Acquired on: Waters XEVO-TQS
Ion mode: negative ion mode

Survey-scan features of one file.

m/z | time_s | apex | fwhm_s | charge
163.080 | 526 | 2.2e6 | 12 | -
234.034 | 526 | 2.1e6 | 41 | -
170.829 | 526 | 1.8e6 | 18 | -
217.000 | 526 | 1.8e6 | 51 | -
235.314 | 526 | 1.8e6 | 31 | -
195.484 | 526 | 1.4e6 | 16 | -
209.060 | 526 | 1.3e6 | 39 | -
194.395 | 528 | 1.7e6 | 31 | -
244.535 | 530 | 1.6e6 | 31 | -
216.680 | 530 | 1.5e6 | 10 | -
216.808 | 532 | 2.0e6 | 24 | -
273.543 | 534 | 1.8e6 | 43 | -
337.127 | 534 | 1.2e6 | 27 | -
212.518 | 536 | 3.8e6 | 16 | -
212.454 | 536 | 2.9e6 | 12 | -
133.109 | 536 | 1.3e6 | 18 | -
196.700 | 536 | 1.3e6 | 22 | -
175.248 | 538 | 3.4e6 | 18 | -
175.184 | 538 | 3.1e6 | 22 | -
335.078 | 538 | 2.7e6 | 16 | -
62.149 | 538 | 2.3e6 | 16 | -
76.816 | 538 | 2.0e6 | 39 | -
62.085 | 538 | 2.0e6 | 18 | -
283.340 | 538 | 1.9e6 | 22 | -
245.560 | 538 | 1.3e6 | 16 | -
117.163 | 540 | 4.2e6 | 14 | -
174.863 | 540 | 3.8e6 | 24 | -
340.905 | 540 | 3.3e6 | 16 | -
234.930 | 540 | 2.5e6 | 14 | -
263.682 | 540 | 2.0e6 | 33 | -
196.957 | 540 | 1.5e6 | 22 | -
197.021 | 540 | 1.5e6 | 31 | -
96.925 | 540 | 1.4e6 | 10 | -
335.526 | 540 | 9.6e5 | 16 | -
99.743 | 540 | 9.1e5 | 14 | -
245.368 | 542 | 4.4e6 | 8 | -
118.764 | 542 | 4.3e6 | 10 | -
58.370 | 542 | 4.2e6 | 12 | -
245.304 | 542 | 3.8e6 | 10 | -
244.792 | 542 | 3.4e6 | 12 | -
95.260 | 542 | 3.3e6 | 57 | -
76.880 | 542 | 3.2e6 | 16 | -
169.612 | 542 | 3.1e6 | 10 | -
59.459 | 542 | 2.7e6 | 10 | -
316.893 | 542 | 2.3e6 | 20 | -
292.369 | 542 | 1.8e6 | 16 | -
162.952 | 544 | 3.8e6 | 10 | -
311.386 | 544 | 3.6e6 | 8 | -
273.479 | 544 | 3.0e6 | 12 | -
293.265 | 544 | 2.7e6 | 16 | -
174.031 | 544 | 2.5e6 | 20 | -
272.390 | 544 | 2.1e6 | 22 | -
196.380 | 544 | 2.0e6 | 16 | -
58.178 | 544 | 1.7e6 | 10 | -
219.754 | 544 | 1.7e6 | 39 | -
208.803 | 544 | 1.6e6 | 37 | -
170.189 | 544 | 1.3e6 | 12 | -
283.596 | 544 | 1.3e6 | 14 | -
362.163 | 544 | 1.1e6 | 12 | -
219.498 | 547 | 4.5e6 | 10 | -
174.927 | 547 | 3.8e6 | 29 | -
233.585 | 547 | 3.5e6 | 10 | -
117.291 | 547 | 3.1e6 | 39 | -
155.459 | 547 | 3.1e6 | 12 | -
195.356 | 547 | 3.0e6 | 12 | -
156.804 | 547 | 2.7e6 | 20 | -
194.459 | 547 | 2.6e6 | 18 | -
163.016 | 547 | 2.1e6 | 18 | -
155.652 | 547 | 1.7e6 | 27 | -
311.450 | 547 | 1.6e6 | 8 | -
274.696 | 547 | 1.6e6 | 16 | -
282.956 | 547 | 1.5e6 | 20 | -
209.124 | 547 | 1.3e6 | 22 | -
196.636 | 547 | 1.3e6 | 18 | -
341.289 | 547 | 1.2e6 | 18 | -
255.742 | 547 | 1.1e6 | 24 | -
132.725 | 547 | 1.1e6 | 39 | -
77.008 | 549 | 2.5e6 | 16 | -
293.521 | 549 | 2.4e6 | 10 | -
335.462 | 549 | 2.3e6 | 24 | -
283.468 | 549 | 2.2e6 | 20 | -
273.287 | 549 | 2.1e6 | 16 | -
76.623 | 549 | 2.0e6 | 22 | -
157.381 | 549 | 1.9e6 | 31 | -
195.420 | 549 | 1.9e6 | 53 | -
283.084 | 549 | 1.7e6 | 14 | -
76.559 | 549 | 1.7e6 | 16 | -
233.842 | 549 | 1.7e6 | 61 | -
203.104 | 549 | 1.3e6 | 18 | -
163.208 | 549 | 1.3e6 | 22 | -
315.036 | 549 | 9.6e5 | 18 | -
174.735 | 551 | 3.5e6 | 24 | -
155.908 | 551 | 1.9e6 | 55 | -
216.616 | 551 | 1.9e6 | 45 | -
155.972 | 551 | 1.0e6 | 20 | -
341.161 | 553 | 2.5e6 | 18 | -
272.647 | 553 | 2.0e6 | 51 | -
217.384 | 553 | 1.6e6 | 24 | -
213.478 | 553 | 1.5e6 | 24 | -
362.227 | 553 | 1.4e6 | 22 | -
362.099 | 553 | 1.4e6 | 22 | -
272.519 | 555 | 1.6e6 | 51 | -
169.804 | 555 | 1.2e6 | 14 | -
272.967 | 557 | 3.8e6 | 18 | -
273.927 | 557 | 2.5e6 | 16 | -
218.601 | 557 | 2.3e6 | 29 | -
195.804 | 559 | 2.5e6 | 31 | -
217.320 | 559 | 1.7e6 | 10 | -
196.188 | 559 | 1.5e6 | 47 | -
195.932 | 559 | 1.3e6 | 31 | -
118.444 | 559 | 1.0e6 | 18 | -
335.270 | 561 | 1.7e6 | 63 | -
195.164 | 563 | 4.5e6 | 45 | -
233.457 | 563 | 4.0e6 | 16 | -
194.779 | 563 | 4.0e6 | 18 | -
219.562 | 563 | 3.5e6 | 16 | -
233.521 | 563 | 3.3e6 | 18 | -
174.543 | 563 | 3.0e6 | 20 | -
61.701 | 563 | 2.6e6 | 16 | -
213.542 | 563 | 2.1e6 | 14 | -
61.765 | 563 | 1.8e6 | 12 | -
195.740 | 563 | 1.7e6 | 12 | -
174.479 | 563 | 1.6e6 | 10 | -
281.483 | 563 | 1.5e6 | 20 | -
312.987 | 563 | 1.3e6 | 18 | -
370.807 | 563 | 1.2e6 | 22 | -
280.779 | 563 | 1.1e6 | 14 | -
272.775 | 565 | 3.2e6 | 18 | -
58.306 | 565 | 3.0e6 | 10 | -
76.816 | 565 | 2.6e6 | 8 | -
311.386 | 565 | 2.1e6 | 16 | -
171.021 | 565 | 2.0e6 | 20 | -
234.354 | 565 | 2.0e6 | 22 | -
273.351 | 565 | 1.8e6 | 29 | -
59.459 | 565 | 1.6e6 | 10 | -
220.330 | 565 | 1.3e6 | 16 | -
59.523 | 565 | 1.3e6 | 12 | -
97.182 | 565 | 1.3e6 | 8 | -
196.572 | 565 | 1.1e6 | 35 | -
158.854 | 565 | 1.0e6 | 18 | -
155.780 | 565 | 1.0e6 | 22 | -
314.972 | 565 | 9.3e5 | 20 | -
76.944 | 567 | 2.8e6 | 10 | -
341.353 | 567 | 2.6e6 | 18 | -
283.404 | 567 | 2.4e6 | 29 | -
155.524 | 567 | 2.2e6 | 10 | -
293.585 | 567 | 2.1e6 | 14 | -
58.242 | 567 | 2.0e6 | 16 | -
157.253 | 567 | 1.9e6 | 31 | -
335.078 | 567 | 1.8e6 | 24 | -
216.552 | 567 | 1.4e6 | 18 | -
341.417 | 567 | 1.2e6 | 18 | -
335.398 | 567 | 1.2e6 | 12 | -
175.376 | 567 | 9.8e5 | 12 | -
118.508 | 569 | 3.3e6 | 12 | -
173.647 | 569 | 2.9e6 | 22 | -
118.700 | 569 | 2.7e6 | 24 | -
174.287 | 569 | 2.3e6 | 18 | -
234.674 | 569 | 2.2e6 | 41 | -
234.482 | 569 | 1.7e6 | 16 | -
216.616 | 569 | 1.6e6 | 24 | -
340.585 | 569 | 1.4e6 | 27 | -
118.060 | 569 | 1.3e6 | 20 | -
254.781 | 569 | 1.3e6 | 16 | -
170.765 | 569 | 1.2e6 | 10 | -
262.465 | 569 | 1.2e6 | 18 | -
283.340 | 569 | 1.2e6 | 31 | -
263.746 | 569 | 1.2e6 | 16 | -
203.040 | 569 | 1.1e6 | 18 | -
95.196 | 571 | 4.4e6 | 16 | -
175.120 | 571 | 3.5e6 | 16 | -
95.132 | 571 | 3.4e6 | 18 | -
175.312 | 571 | 2.7e6 | 14 | -
156.804 | 571 | 2.1e6 | 10 | -
95.324 | 571 | 2.1e6 | 16 | -
274.440 | 571 | 1.7e6 | 14 | -
219.690 | 571 | 1.7e6 | 16 | -
293.906 | 571 | 1.5e6 | 12 | -
232.369 | 573 | 1.6e6 | 35 | -
217.384 | 573 | 1.3e6 | 22 | -
275.016 | 573 | 9.2e5 | 16 | -
335.014 | 575 | 2.6e6 | 31 | -
281.099 | 575 | 1.4e6 | 22 | -
272.711 | 577 | 3.6e6 | 14 | -
244.535 | 577 | 2.1e6 | 10 | -
254.909 | 577 | 1.3e6 | 20 | -
169.612 | 577 | 1.3e6 | 18 | -
233.778 | 579 | 2.2e6 | 16 | -
234.226 | 579 | 1.8e6 | 14 | -
322.912 | 579 | 1.7e6 | 8 | -
155.588 | 579 | 1.5e6 | 31 | -
219.369 | 581 | 4.3e6 | 22 | -
234.098 | 581 | 1.6e6 | 14 | -
273.223 | 581 | 1.5e6 | 14 | -
143.100 | 583 | 1.2e6 | 12 | -
216.744 | 583 | 9.7e5 | 16 | -
283.212 | 585 | 3.1e6 | 16 | -
155.524 | 585 | 2.5e6 | 10 | -
255.549 | 585 | 2.0e6 | 16 | -
263.618 | 585 | 1.8e6 | 37 | -
177.937 | 585 | 1.0e6 | 18 | -
61.893 | 587 | 2.8e6 | 8 | -
234.034 | 587 | 1.7e6 | 39 | -
61.637 | 587 | 1.5e6 | 8 | -
62.149 | 589 | 2.2e6 | 14 | -
61.957 | 589 | 2.1e6 | 12 | -
61.829 | 589 | 2.0e6 | 12 | -
175.312 | 589 | 1.8e6 | 10 | -
61.765 | 589 | 1.8e6 | 8 | -
281.419 | 589 | 9.9e5 | 33 | -
59.395 | 591 | 4.1e6 | 10 | -
58.370 | 591 | 3.4e6 | 16 | -
173.839 | 593 | 4.0e6 | 18 | -
254.973 | 593 | 2.8e6 | 16 | -
